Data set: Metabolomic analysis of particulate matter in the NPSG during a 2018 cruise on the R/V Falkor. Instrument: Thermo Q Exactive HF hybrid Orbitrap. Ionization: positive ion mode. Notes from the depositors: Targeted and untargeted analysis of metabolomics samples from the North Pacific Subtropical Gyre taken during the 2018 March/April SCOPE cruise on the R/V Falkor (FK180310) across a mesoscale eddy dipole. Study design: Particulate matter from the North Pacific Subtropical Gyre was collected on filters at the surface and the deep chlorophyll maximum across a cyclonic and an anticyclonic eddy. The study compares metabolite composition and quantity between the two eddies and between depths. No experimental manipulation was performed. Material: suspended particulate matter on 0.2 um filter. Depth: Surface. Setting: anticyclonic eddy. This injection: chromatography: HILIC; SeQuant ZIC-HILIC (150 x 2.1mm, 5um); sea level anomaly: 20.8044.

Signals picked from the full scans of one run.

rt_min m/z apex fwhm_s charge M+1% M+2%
9.27 156.984 8.2e5 31 1 5 30
9.27 198.004 7.8e5 59 - - -
9.27 198.011 7.2e5 30 1 7 38
9.27 153.090 6.4e5 4 - - -
9.27 94.546 6.1e5 43 - - -
9.27 156.978 4.6e5 58 - - -
9.27 607.060 4.0e5 33 - - -
9.27 60.058 3.7e5 5 - - -
9.30 450.048 4.1e5 53 - - -
9.31 391.053 8.2e5 53 - - -
9.34 555.056 6.3e5 41 - - -
9.36 550.063 5.1e5 41 - - -
9.44 252.144 5.7e5 11 - - -
9.48 179.074 1.7e6 19 - - -
9.48 245.113 7.9e5 18 - - -
9.57 291.926 4.2e5 29 1 23 31
9.59 132.077 1.6e6 21 1 5 -
9.59 258.110 4.9e5 16 - - -
9.59 287.932 4.6e5 29 - - -
9.64 289.929 7.1e5 30 1 26 -
9.65 176.092 4.5e5 14 - - -
9.67 198.965 3.6e5 14 - - -
9.68 142.007 4.3e5 27 - - -
9.70 182.033 6.4e6 28 1 9 43
9.70 141.006 4.0e6 22 1 4 44
9.70 74.097 1.8e6 277 - - -
9.70 159.017 1.0e6 32 1 13 47
9.70 198.997 6.1e5 8 1 24 60
9.71 93.074 4.2e5 11 - - -
9.74 193.053 2.0e6 13 1 8 5
9.74 157.074 7.0e5 17 1 8 -
9.76 165.071 4.2e5 194 - - -
9.79 62.061 5.2e6 48 - - -
9.79 166.065 2.3e6 194 - - -
9.79 124.044 1.3e6 195 - - -
9.79 113.108 9.5e5 586 - - -
9.79 239.021 4.7e5 188 - - -
9.79 94.547 4.2e5 16 - - -
9.81 164.067 1.6e7 193 - - -
9.81 181.031 3.3e6 190 - - -
9.81 165.067 1.7e6 193 - - -
9.81 225.021 6.8e5 190 1 26 -
9.81 313.000 5.3e5 189 - - -
9.82 183.029 9.0e5 189 - - -
9.82 199.042 4.9e5 190 - - -
9.84 209.048 1.2e6 17 1 10 5
9.88 94.546 4.2e5 47 - - -
9.96 147.076 5.5e6 15 1 5 -
9.96 130.050 3.4e6 15 1 6 -
9.96 84.045 8.2e5 15 1 7 -
9.96 312.041 6.8e5 47 - - -
9.96 100.076 5.1e5 603 - - -
9.96 286.113 3.9e5 13 1 13 -
10.05 372.190 7.0e5 14 - - -
10.06 333.129 9.6e5 17 1 14 -
10.06 139.075 3.6e5 487 - - -
10.19 90.056 1.0e6 14 - - -
10.25 104.071 1.4e6 17 1 5 -
10.25 166.046 9.6e5 193 - - -
10.25 72.081 4.8e5 207 - - -
10.34 171.113 4.5e5 200 - - -
10.35 353.936 8.8e5 196 - - -
10.40 111.081 6.4e5 497 - - -
10.40 118.065 4.6e5 609 - - -
10.40 140.004 4.5e5 190 - - -
10.75 138.091 3.3e6 316 1 8 -
10.75 122.007 2.3e6 106 1 13 14
10.75 128.954 2.0e6 4 - - -
10.75 123.081 1.7e6 452 - - -
10.75 118.087 1.7e6 596 - - -
10.75 111.092 9.8e5 4 - - -
10.75 97.065 9.0e5 486 - - -
10.75 120.973 8.3e5 4 - - -
10.75 186.944 7.1e5 4 - - -
10.75 152.071 7.1e5 368 1 10 -
10.75 95.086 5.4e5 475 - - -
10.75 62.982 5.4e5 4 - - -
10.75 88.076 5.1e5 196 - - -
10.75 183.102 4.6e5 368 1 11 -
10.75 272.970 4.5e5 4 - - -
10.75 132.102 4.4e5 196 - - -
10.75 94.546 4.3e5 25 - - -
10.75 137.096 4.0e5 383 - - -
10.75 109.102 3.9e5 519 - - -
10.75 121.101 3.8e5 390 - - -
10.79 94.546 4.0e5 35 - - -
10.84 355.934 4.0e5 302 - - -
10.88 148.060 1.6e6 14 1 6 -
10.88 130.050 4.0e5 15 - - -
10.93 372.190 4.8e5 13 - - -
10.97 296.046 2.4e6 191 1 5 -
11.05 84.012 4.2e5 193 - - -
11.18 82.014 2.3e6 193 - - -
11.18 198.040 3.8e5 27 - - -
11.20 94.546 3.9e5 20 - - -
11.29 123.041 3.3e7 194 1 13 15
11.43 94.546 4.1e5 16 - - -
11.44 142.052 6.9e5 194 - - -
11.56 128.954 1.3e6 4 - - -
11.56 186.944 3.8e5 4 - - -
11.84 141.051 5.4e6 195 - - -
11.84 312.041 6.2e5 89 - - -
12.23 143.049 8.1e5 194 - - -
12.32 158.015 3.7e5 189 - - -
12.44 100.025 1.8e6 193 1 14 16
12.59 62.061 4.2e6 87 - - -
12.59 151.035 4.2e5 193 - - -
12.81 197.009 3.9e5 192 - - -
12.87 224.979 7.5e5 5 1 14 18
12.91 250.988 1.7e7 72 - - -
12.91 212.095 1.8e6 73 - - -
12.96 265.003 1.5e6 67 - - -
12.96 146.980 1.1e6 604 - - -
12.99 223.977 4.1e5 72 - - -
13.02 203.998 1.0e6 64 - - -
13.02 351.932 6.5e5 36 - - -
13.02 252.965 6.3e5 33 - - -
13.03 230.995 2.1e6 28 - - -
13.03 367.958 8.6e5 32 - - -
13.05 365.011 4.7e5 25 - - -
13.09 135.024 8.6e5 32 - - -
13.09 94.546 5.8e5 143 - - -
13.11 133.028 1.8e7 32 - - -
13.11 248.022 8.4e6 28 - - -
13.11 276.965 6.1e6 48 - - -
13.11 350.932 4.2e6 38 - - -
13.11 363.015 3.8e6 25 - - -
13.11 695.914 3.2e6 28 1 19 45
13.11 478.010 3.0e6 25 1 5 17
13.11 593.004 2.7e6 25 1 12 23
13.11 707.998 1.9e6 23 1 16 32
13.11 494.869 1.4e6 37 1 32 48
13.11 294.975 1.2e6 33 - - -
13.11 420.901 8.2e5 52 - - -
13.11 481.903 7.2e5 33 - - -
13.11 448.899 7.1e5 32 - - -
13.11 293.991 6.6e5 36 - - -
13.11 596.897 4.3e5 28 - - -
13.12 465.926 1.1e7 32 1 18 33
13.12 244.024 9.0e6 60 - - -
13.12 391.958 6.0e6 35 1 16 26
13.12 580.920 3.6e6 29 1 18 39
13.12 317.991 2.5e6 43 1 17 23
13.12 368.943 1.2e6 33 - - -
13.12 292.942 1.2e6 43 - - -
13.12 810.908 1.1e6 27 1 24 53
13.12 352.928 1.0e6 38 - - -
13.12 822.991 8.8e5 21 1 26 39
13.12 366.909 8.8e5 36 - - -
13.12 250.018 7.6e5 28 - - -
13.12 333.969 4.4e5 40 - - -
13.12 469.918 3.9e5 32 - - -
13.15 278.961 1.2e6 47 - - -
13.15 94.547 4.1e5 54 - - -
13.18 223.005 4.1e5 59 - - -
13.20 202.997 8.6e6 66 - - -
13.20 204.995 1.3e6 65 1 4 -
13.20 277.965 8.1e5 48 - - -
13.21 114.559 3.7e5 62 - - -
13.30 246.021 1.5e6 59 - - -
13.30 245.025 1.2e6 60 - - -
13.30 260.001 9.1e5 59 1 8 -
13.32 221.008 2.7e6 58 1 12 2
13.41 137.983 1.9e6 41 - - -
13.41 268.014 1.2e6 73 - - -
13.41 142.939 9.9e5 4 - - -
13.41 252.977 7.9e5 39 - - -
13.41 470.882 6.6e5 48 - - -
13.41 396.914 5.4e5 54 - - -
13.42 227.128 3.9e5 145 - - -
13.45 144.982 2.4e6 607 1 5 -
13.47 218.975 9.1e5 63 - - -
13.48 251.991 3.9e5 69 - - -
13.71 169.086 7.6e5 516 - - -
13.85 61.040 7.6e5 623 - - -
13.94 296.046 2.2e6 210 1 4 -
13.94 338.342 1.2e6 79 1 24 -
13.94 224.979 8.9e5 50 - - -
13.94 282.279 6.1e5 76 1 19 -
13.94 312.041 4.9e5 104 - - -
14.43 128.954 9.2e5 5 - - -
14.43 142.939 8.1e5 4 - - -
14.43 62.982 5.8e5 4 - - -
14.43 120.973 5.2e5 4 - - -
14.76 182.032 6.1e5 347 - - -
15.83 125.038 4.1e6 346 - - -
15.83 225.021 4.7e5 318 - - -
16.78 166.046 1.0e6 342 1 14 15
16.78 183.029 6.4e5 319 - - -
17.10 141.051 5.3e6 346 1 12 15
17.16 82.014 2.1e6 344 - - -
17.16 84.012 3.9e5 340 - - -
17.42 181.031 2.3e6 318 - - -
17.42 197.009 6.6e5 301 - - -
17.45 199.042 4.4e5 317 - - -
17.45 313.000 4.1e5 316 - - -
17.97 158.015 4.0e5 303 - - -
18.06 155.982 5.5e5 285 - - -
18.63 139.018 3.1e6 325 1 5 -
18.82 97.992 3.0e6 320 - - -
18.82 87.092 5.6e5 357 - - -
18.84 100.025 2.5e6 329 1 2 16
18.84 151.035 5.9e5 325 1 14 -
19.05 114.092 4.4e5 641 - - -
19.27 96.958 6.5e5 31 - - -
19.28 122.007 4.2e6 30 1 2 16
19.28 123.007 5.2e5 32 - - -
19.30 122.970 5.7e5 8 - - -
19.30 244.935 3.8e5 18 1 26 -
19.31 137.984 5.5e5 30 - - -
19.31 163.033 5.3e5 24 1 11 15
19.31 87.092 5.2e5 76 - - -
19.33 284.927 3.9e5 26 - - -
19.34 121.973 6.2e5 31 - - -
19.37 203.956 4.0e5 25 - - -
19.39 120.972 4.4e6 39 - - -
19.39 214.090 1.5e6 560 1 12 -
19.39 162.929 1.0e6 32 - - -
19.40 122.970 6.5e5 23 - - -
19.43 186.944 8.8e6 50 1 12 14
19.43 202.922 1.9e6 40 - - -
19.43 136.950 4.9e5 40 - - -
19.45 228.934 8.8e5 63 - - -
19.45 272.970 5.5e5 45 - - -
19.45 252.917 5.3e5 45 - - -
19.45 161.999 3.8e5 31 - - -
19.46 74.097 7.0e5 47 - - -
19.46 149.117 4.9e5 686 - - -
19.48 62.061 1.8e6 4 - - -
19.49 100.025 6.8e5 30 - - -
19.52 226.937 6.2e6 63 1 12 -
19.54 530.815 1.4e6 39 - - -
19.55 308.886 8.9e5 67 - - -
19.55 372.893 4.4e5 77 - - -
19.55 399.874 3.8e5 77 - - -
19.55 400.870 3.7e5 38 - - -
19.57 292.908 6.3e6 76 1 14 -
19.57 358.880 4.4e6 64 - - -
19.57 268.893 1.2e6 49 - - -
19.57 332.901 9.1e5 80 - - -
19.60 424.852 6.5e5 35 - - -
19.60 360.877 5.8e5 76 - - -
19.60 465.846 5.0e5 61 - - -
19.66 122.007 2.0e6 7 - - -
19.67 570.810 1.3e6 80 - - -
19.69 464.844 2.6e6 84 - - -
19.69 398.873 2.4e6 76 - - -
19.69 135.102 1.8e6 691 - - -
19.69 294.906 9.8e5 74 - - -
19.69 374.857 7.4e5 62 - - -
19.69 359.881 6.6e5 70 - - -
19.69 504.837 4.8e5 81 - - -
19.72 62.061 1.7e6 65 - - -
19.79 122.007 1.7e6 50 - - -
19.79 94.546 4.1e5 19 - - -
19.86 414.850 4.2e5 70 - - -
19.94 78.956 1.4e6 12 - - -
19.94 100.076 3.8e5 65 - - -
19.97 586.821 6.2e5 47 - - -
19.98 480.857 9.1e5 47 - - -
19.98 648.822 7.9e5 46 - - -
20.00 144.927 1.4e7 55 - - -
20.00 250.892 6.3e6 54 - - -
20.00 94.547 4.0e5 9 - - -
20.00 480.820 3.9e5 67 - - -
20.00 546.793 3.7e5 39 - - -
20.01 184.920 2.5e6 50 - - -
20.06 312.892 9.5e5 42 - - -
20.06 502.838 8.2e5 56 - - -
20.06 228.910 4.5e5 42 - - -
20.06 626.839 4.2e5 46 - - -
20.07 290.884 5.7e6 51 - - -
20.07 78.956 1.8e6 28 - - -
20.07 418.857 1.1e6 49 - - -
20.07 292.883 4.5e5 20 - - -
20.07 160.901 3.9e5 18 - - -
20.09 252.890 4.7e5 53 - - -
20.13 146.926 1.2e6 46 - - -
20.13 564.839 1.0e6 45 - - -
20.13 224.912 4.9e5 36 - - -
20.13 330.876 4.0e5 42 - - -
20.15 356.856 3.3e6 49 - - -
20.15 396.849 2.5e6 57 - - -
20.17 524.821 5.3e5 55 - - -
20.17 692.785 4.4e5 40 - - -
20.19 608.802 4.0e5 47 - - -
20.20 546.800 3.7e5 55 - - -
20.22 334.874 1.6e6 50 - - -
20.22 396.874 9.2e5 34 - - -
20.22 710.821 4.4e5 45 - - -
20.22 94.546 4.3e5 18 - - -
20.23 462.820 1.4e6 56 - - -
20.23 542.857 1.1e6 42 - - -
20.23 630.785 4.0e5 45 - - -
20.25 440.840 7.1e5 52 - - -
20.25 670.804 5.5e5 57 - - -
20.26 724.817 6.8e5 32 - - -
20.26 732.804 6.7e5 41 - - -
20.26 676.774 6.1e5 82 - - -
20.26 640.834 4.7e5 19 - - -
20.26 436.841 3.8e5 35 - - -
20.32 120.972 1.7e6 7 - - -
20.32 754.785 3.7e5 40 - - -
20.37 74.097 5.2e5 18 - - -
20.45 105.043 8.9e5 18 - - -
20.45 598.843 3.8e5 6 - - -
20.48 625.791 4.7e5 19 - - -
20.60 94.046 2.9e6 6 - - -
20.66 104.009 4.5e5 11 - - -
20.68 82.538 7.7e5 68 - - -
20.73 129.332 5.2e5 17 - - -
20.73 572.806 4.6e5 4 - - -
20.75 448.850 4.9e5 74 - - -
20.76 297.922 8.1e5 86 - - -
20.76 381.904 7.0e5 84 - - -
20.76 673.806 3.7e5 41 - - -
20.79 625.791 7.0e5 11 - - -
20.81 571.850 7.8e5 64 - - -
20.81 466.842 7.5e5 85 - - -
20.81 128.576 5.4e5 14 - - -
20.81 94.546 4.1e5 26 - - -
20.84 739.814 6.7e5 55 - - -
20.84 404.887 4.8e5 73 - - -
20.84 593.832 4.5e5 30 - - -
20.84 659.778 3.8e5 46 - - -
20.85 862.813 1.3e6 71 - - -
20.87 873.804 9.0e5 45 - - -
20.87 466.887 4.1e5 78 - - -
20.90 486.839 1.1e7 84 - - -
20.90 811.803 2.7e6 61 - - -
20.90 853.794 2.3e6 63 - - -
20.90 528.888 5.6e5 67 - - -
20.90 105.988 4.1e5 13 - - -
20.90 870.702 3.7e5 22 - - -
20.90 488.869 3.7e5 85 - - -
20.91 526.883 1.1e7 105 - - -
20.91 884.794 3.0e6 66 1 15 -
20.91 760.794 2.0e6 64 - - -
20.91 236.922 1.5e6 108 - - -
20.91 791.794 1.3e6 57 - - -
20.91 645.811 9.3e5 51 - - -
20.91 465.886 7.4e5 85 - - -
20.91 169.949 7.3e5 113 - - -
20.91 113.108 6.4e5 22 - - -
20.91 634.852 4.6e5 59 - - -
20.93 824.765 4.8e5 39 - - -
20.93 209.973 3.9e5 71 - - -
20.94 826.739 1.4e6 65 1 11 -
20.94 793.766 5.3e5 41 - - -
20.95 729.793 8.6e5 55 - - -
20.95 854.296 8.3e5 25 2 62 -
20.95 823.796 4.9e5 45 - - -
20.97 781.303 5.4e5 25 2 67 -
20.97 815.747 5.3e5 18 - - -
20.97 666.321 4.0e5 44 - - -
20.98 314.903 5.5e6 104 - - -
20.98 694.848 5.1e6 85 - - -
20.98 676.811 4.8e6 78 - - -
20.98 780.802 2.4e6 55 1 15 -
20.98 782.775 1.8e6 79 - - -
20.98 764.739 1.8e6 65 - - -
20.98 804.759 1.8e6 66 - - -
20.98 656.802 1.2e6 51 - - -
20.98 717.833 1.0e6 76 - - -
20.98 633.349 6.5e5 44 - - -
20.98 779.833 4.5e5 71 - - -
21.00 234.918 1.1e8 117 1 2 -
21.00 274.910 9.1e7 112 - - -
21.00 340.882 4.8e7 104 - - -
21.00 446.846 2.0e7 84 - - -
21.00 486.865 1.1e7 88 - - -
21.00 738.812 4.6e6 78 - - -
21.00 720.776 2.2e6 66 - - -
21.00 559.856 1.7e6 43 - - -
21.00 844.775 1.1e6 66 - - -
21.00 718.802 1.1e6 51 1 16 -
21.00 527.887 9.4e5 86 - - -
21.00 801.314 8.2e5 49 - - -
21.00 855.766 6.5e5 33 - - -
21.00 739.313 5.0e5 47 - - -
21.00 762.765 4.8e5 24 - - -
21.00 865.286 4.3e5 34 - - -
21.01 296.918 1.8e7 114 - - -
21.03 866.760 5.0e5 26 - - -
21.03 526.834 4.8e5 73 - - -
21.04 778.830 3.2e6 84 - - -
21.04 442.901 1.9e6 85 - - -
21.04 341.885 1.8e6 104 - - -
21.04 105.043 1.6e6 18 - - -
21.04 709.784 9.0e5 38 - - -
21.04 398.885 6.5e5 71 - - -
21.04 885.295 5.3e5 18 - - -
21.04 748.332 4.9e5 22 - - -
21.06 716.830 9.6e6 78 - - -
21.06 800.812 6.7e6 66 1 16 -
21.06 610.865 5.3e6 85 - - -
21.06 614.812 4.1e6 79 - - -
21.06 727.821 3.5e6 61 - - -
21.06 705.839 2.1e6 57 - - -
21.06 789.822 1.5e6 53 - - -
